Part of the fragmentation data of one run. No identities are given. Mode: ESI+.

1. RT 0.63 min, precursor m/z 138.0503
m/z 138.048 | 15; 119.037 | 56; 112.055 | 2; 111.039 | 4; 110.037 | 100; 103.057 | 2; 94.042 | 28; 92.026 | 3; 82.042 | 18; 79.023 | 3.

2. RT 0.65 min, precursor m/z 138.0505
m/z 138.049 | 15; 121.066 | 4; 120.034 | 3; 119.038 | 72; 111.037 | 7; 110.037 | 100; 110.010 | 2; 95.081 | 3; 94.043 | 30; 92.026 | 11; 82.042 | 40.

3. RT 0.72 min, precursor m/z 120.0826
m/z 120.083 | 93; 107.082 | 3; 105.046 | 46; 103.056 | 100; 92.057 | 3; 91.054 | 3; 77.041 | 4.

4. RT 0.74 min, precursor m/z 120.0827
m/z 120.083 | 64; 118.064 | 3; 105.047 | 10; 104.060 | 2; 103.087 | 3; 103.056 | 100; 95.051 | 11; 93.072 | 6; 91.056 | 17; 80.050 | 4; 77.038 | 3.

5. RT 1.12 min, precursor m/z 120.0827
m/z 120.082 | 79; 118.068 | 8; 112.952 | 6; 105.045 | 24; 104.061 | 15; 103.058 | 100; 93.067 | 13; 91.054 | 23; 80.049 | 9.

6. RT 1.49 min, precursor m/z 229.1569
m/z 229.158 | 16; 210.097 | 5; 197.112 | 6; 196.916 | 8; 193.163 | 12; 183.035 | 7; 170.945 | 6; 161.969 | 8; 151.045 | 9; 150.971 | 9; 136.960 | 11; 136.007 | 14; 132.961 | 9; 131.002 | 12; 127.948 | 11; 125.965 | 3; 123.943 | 8; 123.079 | 12; 122.973 | 9; 117.981 | 10; 112.037 | 10; 107.055 | 8; 106.051 | 8; 100.972 | 6; 98.061 | 7; 95.048 | 3; 91.056 | 8; 90.952 | 8; 86.100 | 10; 85.030 | 100; 84.047 | 4; 81.963 | 6; 74.954 | 9.

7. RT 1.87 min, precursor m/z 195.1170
m/z 195.115 | 27; 188.932 | 18; 181.031 | 15; 169.012 | 17; 150.909 | 16; 136.940 | 17; 135.046 | 32; 135.004 | 25; 123.060 | 17; 112.032 | 5; 107.051 | 100; 105.073 | 15; 83.052 | 15; 81.035 | 17.

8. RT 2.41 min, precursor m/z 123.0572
m/z 123.058 | 100; 96.047 | 24; 80.049 | 48.

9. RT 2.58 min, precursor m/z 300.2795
m/z 298.199 | 19; 268.890 | 11; 259.168 | 13; 242.049 | 11; 239.135 | 19; 219.144 | 15; 209.152 | 14; 166.071 | 11; 146.052 | 13; 140.140 | 15; 133.100 | 15; 131.091 | 13; 123.046 | 12; 109.104 | 15; 99.050 | 16; 85.030 | 100; 81.073 | 23.

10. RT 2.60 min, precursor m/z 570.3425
m/z 570.345 | 12; 552.321 | 5; 453.247 | 4; 452.236 | 6; 314.099 | 3; 306.968 | 5; 238.123 | 5; 235.078 | 3; 212.191 | 3; 191.109 | 3; 184.074 | 100; 179.088 | 3; 179.056 | 9; 175.114 | 3; 175.070 | 3; 171.116 | 3; 145.064 | 3; 136.039 | 6; 129.103 | 9; 129.066 | 3; 125.003 | 41; 121.064 | 3; 121.030 | 3; 120.083 | 8; 110.067 | 5; 109.106 | 8; 105.071 | 3; 104.109 | 47; 103.054 | 4; 98.986 | 14; 91.058 | 6; 86.098 | 49; 84.081 | 4; 81.037 | 4; 80.059 | 3; 76.025 | 3.

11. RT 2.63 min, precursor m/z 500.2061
m/z 500.207 | 38; 308.098 | 23; 272.136 | 16; 258.193 | 11; 247.139 | 12; 222.158 | 12; 203.153 | 12; 179.054 | 41; 177.035 | 60; 162.023 | 30; 159.023 | 19; 157.103 | 18; 156.065 | 11; 151.082 | 14; 141.049 | 14; 140.078 | 15; 140.057 | 11; 139.041 | 13; 133.101 | 31; 131.087 | 17; 131.044 | 14; 130.053 | 60; 125.078 | 15; 125.033 | 16; 124.036 | 12; 116.018 | 48; 113.036 | 13; 105.074 | 41; 105.049 | 14; 93.073 | 25; 92.056 | 18; 92.024 | 20; 91.059 | 12; 88.022 | 12; 84.046 | 100; 76.023 | 56.

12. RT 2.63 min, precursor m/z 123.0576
m/z 123.055 | 81; 96.042 | 14; 80.051 | 100; 78.034 | 17.

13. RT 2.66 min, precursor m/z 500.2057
m/z 492.258 | 16; 437.175 | 19; 291.046 | 15; 277.124 | 15; 268.136 | 20; 246.023 | 15; 221.107 | 18; 196.111 | 17; 178.039 | 15; 175.116 | 16; 175.079 | 15; 147.121 | 34; 145.061 | 16; 142.063 | 17; 134.111 | 16; 133.101 | 24; 131.084 | 19; 130.051 | 64; 128.062 | 15; 125.074 | 16; 119.090 | 14; 115.054 | 26; 114.001 | 14; 113.037 | 25; 109.075 | 16; 109.059 | 14; 105.072 | 30; 105.043 | 17; 100.020 | 15; 99.012 | 13; 91.057 | 32; 87.048 | 19; 86.006 | 13; 85.040 | 59; 84.047 | 100; 79.059 | 19.

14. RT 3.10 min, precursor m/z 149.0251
m/z 149.026 | 100; 130.049 | 2; 122.036 | 3; 121.032 | 81; 116.063 | 2; 111.043 | 12; 94.042 | 3; 93.037 | 14.

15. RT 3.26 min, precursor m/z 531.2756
m/z 263.125 | 2; 258.116 | 4; 184.076 | 5; 135.082 | 6; 133.068 | 9; 125.003 | 3; 123.058 | 18; 120.091 | 9; 119.087 | 100; 118.089 | 4; 117.074 | 3; 114.068 | 4; 107.087 | 13; 104.109 | 5; 104.064 | 4; 91.056 | 12; 86.099 | 5; 83.050 | 3; 80.050 | 2.

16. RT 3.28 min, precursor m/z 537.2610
m/z 415.216 | 7; 184.076 | 5; 136.085 | 2; 135.083 | 9; 133.068 | 3; 125.001 | 5; 124.061 | 8; 124.041 | 2; 123.058 | 100; 120.091 | 3; 119.088 | 52; 108.091 | 3; 107.088 | 23; 91.057 | 5; 86.097 | 3; 85.034 | 2; 80.052 | 12.

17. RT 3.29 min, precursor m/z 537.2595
m/z 415.207 | 5; 235.119 | 2; 184.076 | 8; 145.100 | 2; 135.083 | 14; 129.056 | 2; 125.004 | 4; 124.057 | 10; 123.057 | 100; 120.090 | 9; 119.087 | 65; 119.066 | 3; 117.070 | 6; 108.091 | 2; 107.089 | 22; 105.069 | 3; 105.046 | 2; 104.110 | 5; 99.046 | 2; 91.057 | 4; 86.097 | 3; 85.032 | 2; 84.082 | 2; 83.051 | 3; 80.052 | 18.

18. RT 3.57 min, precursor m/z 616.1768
m/z 616.177 | 70; 614.187 | 4; 559.171 | 5; 558.167 | 29; 557.165 | 79; 556.170 | 2; 555.170 | 5; 500.152 | 7; 499.152 | 32; 498.150 | 100; 498.076 | 2; 497.144 | 33; 496.149 | 8; 495.145 | 3; 485.136 | 2; 484.131 | 6; 483.126 | 16; 482.130 | 2; 471.130 | 3; 469.112 | 3; 468.102 | 3; 184.075 | 3; 125.003 | 2.

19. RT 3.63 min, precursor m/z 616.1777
m/z 616.179 | 57; 614.183 | 5; 559.175 | 5; 558.168 | 30; 557.165 | 77; 556.172 | 3; 555.170 | 7; 500.154 | 7; 499.155 | 29; 498.151 | 100; 497.146 | 33; 496.157 | 8; 495.143 | 3; 484.134 | 5; 483.127 | 12; 482.121 | 2; 468.102 | 2; 184.074 | 3; 86.100 | 3.

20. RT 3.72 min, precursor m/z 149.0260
m/z 149.025 | 90; 122.034 | 10; 121.039 | 100; 111.046 | 17; 94.035 | 16; 84.043 | 6; 79.096 | 14.

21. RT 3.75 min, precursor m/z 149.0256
m/z 149.025 | 100; 132.983 | 20; 121.062 | 10; 121.042 | 23; 121.028 | 15.

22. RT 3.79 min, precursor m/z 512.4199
m/z 512.423 | 100; 509.255 | 14; 495.404 | 16; 444.120 | 22; 367.289 | 14; 357.044 | 16; 339.289 | 43; 327.203 | 35; 325.345 | 14; 316.920 | 14; 256.136 | 20; 235.166 | 18; 235.133 | 16; 220.026 | 14; 205.056 | 18; 199.123 | 14; 197.108 | 14; 184.080 | 20; 177.116 | 17; 161.093 | 21; 155.017 | 23; 135.080 | 14; 134.042 | 19; 133.090 | 37; 125.003 | 45; 115.056 | 14; 114.068 | 23; 113.110 | 14; 112.116 | 16; 111.095 | 14; 109.112 | 14; 107.070 | 14; 98.989 | 26; 94.077 | 13; 89.063 | 98; 86.100 | 15.

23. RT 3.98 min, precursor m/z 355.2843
m/z 355.284 | 100; 339.228 | 9; 338.340 | 10; 326.922 | 13; 322.174 | 10; 252.943 | 9; 164.111 | 8; 160.041 | 12; 158.957 | 11; 148.089 | 16; 143.001 | 8; 135.966 | 18; 129.050 | 14; 118.979 | 11; 112.991 | 13; 89.063 | 9.

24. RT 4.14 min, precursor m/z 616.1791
m/z 616.178 | 46; 614.170 | 3; 559.168 | 3; 558.170 | 19; 557.165 | 48; 555.164 | 6; 500.157 | 5; 499.153 | 28; 498.150 | 100; 497.145 | 36; 496.158 | 6; 485.140 | 3; 484.135 | 5; 483.125 | 13; 482.121 | 5; 469.111 | 3; 468.098 | 2; 184.074 | 4.

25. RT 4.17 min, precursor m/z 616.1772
m/z 616.177 | 53; 614.180 | 5; 559.160 | 3; 558.166 | 22; 557.163 | 54; 555.167 | 5; 500.156 | 4; 499.152 | 29; 498.151 | 100; 497.142 | 34; 496.150 | 4; 495.144 | 3; 484.132 | 7; 483.126 | 11; 482.119 | 6; 471.140 | 3; 469.109 | 2; 468.101 | 2; 184.075 | 2; 86.097 | 3.

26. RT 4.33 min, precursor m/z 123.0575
m/z 123.057 | 100; 106.032 | 1; 96.048 | 10; 95.061 | 1; 84.060 | 2; 83.062 | 2; 80.052 | 66; 80.024 | 2; 79.038 | 1; 78.036 | 2.

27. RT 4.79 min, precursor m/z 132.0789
m/z 132.078 | 66; 115.965 | 12; 96.888 | 5; 95.962 | 12; 91.059 | 10; 90.056 | 100; 87.086 | 16; 86.099 | 34; 86.058 | 14.

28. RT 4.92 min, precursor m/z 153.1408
m/z 153.142 | 100; 135.096 | 13; 125.116 | 13; 124.091 | 11; 115.965 | 8; 111.094 | 12; 110.070 | 7.

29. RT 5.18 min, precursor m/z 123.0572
m/z 123.058 | 100; 121.085 | 1; 108.072 | 1; 106.028 | 4; 105.072 | 2; 96.045 | 9; 83.061 | 1; 82.065 | 2; 81.055 | 3; 80.052 | 41; 79.041 | 2; 78.038 | 6.

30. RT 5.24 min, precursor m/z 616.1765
m/z 616.174 | 72; 614.184 | 12; 583.158 | 6; 563.374 | 12; 559.160 | 5; 558.171 | 41; 557.162 | 86; 556.931 | 7; 527.121 | 5; 500.168 | 9; 499.151 | 40; 498.150 | 100; 497.144 | 57; 496.148 | 12; 484.118 | 5; 483.124 | 20; 481.112 | 5; 469.117 | 5; 448.297 | 9; 447.302 | 12; 445.278 | 8; 389.249 | 12; 371.240 | 10; 297.067 | 5; 264.271 | 8; 208.167 | 5; 200.098 | 6; 184.074 | 13; 177.044 | 6; 165.952 | 6; 133.088 | 5; 121.109 | 8; 121.032 | 7; 115.078 | 7; 99.083 | 6; 94.067 | 5.

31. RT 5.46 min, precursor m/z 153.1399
m/z 153.141 | 100; 151.131 | 10; 136.982 | 9; 128.927 | 8; 124.088 | 7; 123.088 | 8; 116.971 | 12; 110.071 | 14; 95.063 | 10.

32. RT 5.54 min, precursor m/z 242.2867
m/z 242.288 | 100; 224.132 | 10; 223.160 | 6; 203.150 | 13; 173.107 | 7; 159.069 | 15; 138.066 | 4; 135.978 | 9; 131.050 | 11; 130.048 | 11; 129.055 | 13; 121.089 | 8; 113.017 | 10; 102.952 | 11.

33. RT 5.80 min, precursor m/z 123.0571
m/z 123.057 | 100; 106.030 | 4; 96.045 | 21; 83.065 | 4; 80.052 | 62; 78.036 | 6.

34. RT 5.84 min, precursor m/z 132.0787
m/z 132.078 | 30; 118.041 | 10; 116.975 | 12; 106.016 | 13; 98.953 | 12; 90.051 | 20; 87.057 | 9; 86.098 | 100; 84.043 | 5; 74.941 | 8.

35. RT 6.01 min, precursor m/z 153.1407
m/z 153.141 | 100; 137.051 | 9; 125.113 | 16; 110.074 | 14; 96.083 | 8.

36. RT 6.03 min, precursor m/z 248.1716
m/z 232.938 | 6; 207.110 | 5; 202.159 | 8; 194.947 | 6; 165.114 | 2; 162.983 | 3; 156.081 | 7; 148.088 | 8; 127.038 | 3; 125.093 | 15; 124.089 | 100; 107.062 | 5; 83.062 | 18.

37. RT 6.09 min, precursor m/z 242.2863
m/z 242.289 | 100; 223.163 | 7; 198.043 | 6; 183.067 | 7; 177.131 | 9; 142.055 | 7; 131.045 | 7; 111.038 | 10; 105.012 | 11; 103.057 | 11; 95.020 | 5; 83.070 | 12; 81.046 | 5.

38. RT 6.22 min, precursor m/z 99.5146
m/z 97.011 | 100; 92.949 | 32; 89.006 | 16; 88.007 | 30; 76.938 | 17; 75.947 | 19.

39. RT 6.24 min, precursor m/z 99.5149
m/z 98.011 | 13; 97.011 | 100; 94.944 | 4; 93.957 | 5; 92.951 | 17; 89.004 | 9; 88.963 | 8; 88.046 | 15; 88.007 | 17; 85.941 | 6; 79.003 | 9; 74.939 | 22.

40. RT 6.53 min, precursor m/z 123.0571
m/z 123.057 | 100; 106.030 | 2; 99.949 | 2; 97.052 | 2; 96.045 | 14; 90.948 | 3; 80.052 | 66; 78.084 | 2; 78.037 | 6.

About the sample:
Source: Mus musculus
Instrument: maXis
This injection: material: heart tissue; health: chronic Trypanosoma cruzi infection (Chagas disease)
Title: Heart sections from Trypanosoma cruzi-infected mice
